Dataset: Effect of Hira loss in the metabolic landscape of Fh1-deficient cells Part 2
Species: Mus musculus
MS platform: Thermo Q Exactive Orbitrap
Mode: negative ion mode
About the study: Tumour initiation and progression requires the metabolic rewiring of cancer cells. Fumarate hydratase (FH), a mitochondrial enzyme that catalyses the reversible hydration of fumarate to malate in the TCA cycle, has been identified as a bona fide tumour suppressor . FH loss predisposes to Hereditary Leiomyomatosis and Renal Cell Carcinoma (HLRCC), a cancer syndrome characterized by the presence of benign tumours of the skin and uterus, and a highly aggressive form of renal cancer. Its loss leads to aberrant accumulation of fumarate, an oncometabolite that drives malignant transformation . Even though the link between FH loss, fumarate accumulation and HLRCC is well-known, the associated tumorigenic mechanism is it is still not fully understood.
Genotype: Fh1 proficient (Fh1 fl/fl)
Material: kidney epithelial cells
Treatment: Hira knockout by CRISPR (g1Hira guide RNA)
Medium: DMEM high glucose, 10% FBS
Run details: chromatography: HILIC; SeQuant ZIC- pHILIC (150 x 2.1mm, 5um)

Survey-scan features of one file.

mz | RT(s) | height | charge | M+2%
146.025 | 664 | 2.3e5 | - | -
538.146 | 664 | 1.6e5 | - | -
267.072 | 664 | 1.6e5 | - | -
232.059 | 664 | 1.4e5 | - | -
122.033 | 664 | 1.3e5 | - | -
223.134 | 664 | 1.1e5 | - | -
269.076 | 664 | 9.4e4 | - | -
229.083 | 664 | 9.2e4 | - | -
185.093 | 664 | 7.3e4 | - | -
128.072 | 664 | 7.0e4 | - | -
611.198 | 664 | 6.9e4 | - | -
246.017 | 664 | 6.5e4 | - | -
175.025 | 666 | 2.8e5 | - | -
796.228 | 666 | 2.4e5 | - | -
189.077 | 666 | 8.5e4 | - | -
150.056 | 666 | 8.1e4 | - | -
159.103 | 666 | 7.0e4 | - | -
116.929 | 666 | 6.8e4 | - | -
248.091 | 666 | 6.5e4 | - | -
489.143 | 667 | 8.1e5 | 1 | -
329.112 | 667 | 7.5e5 | 1 | -
80.965 | 667 | 3.9e5 | - | -
430.160 | 667 | 2.8e5 | - | -
659.232 | 667 | 2.1e5 | - | -
185.057 | 667 | 2.0e5 | - | -
95.962 | 667 | 1.9e5 | - | -
351.094 | 667 | 1.6e5 | - | -
737.244 | 667 | 1.5e5 | - | -
511.125 | 667 | 1.4e5 | - | -
281.249 | 667 | 1.3e5 | - | -
204.051 | 667 | 1.1e5 | - | -
262.070 | 667 | 1.1e5 | - | -
124.040 | 667 | 8.9e4 | - | -
88.040 | 668 | 8.1e5 | 1 | -
174.088 | 668 | 5.7e5 | - | -
85.030 | 668 | 5.6e5 | - | -
131.083 | 668 | 4.0e5 | - | -
115.004 | 668 | 2.6e5 | - | -
243.062 | 668 | 2.5e5 | - | -
100.004 | 668 | 7.6e4 | - | -
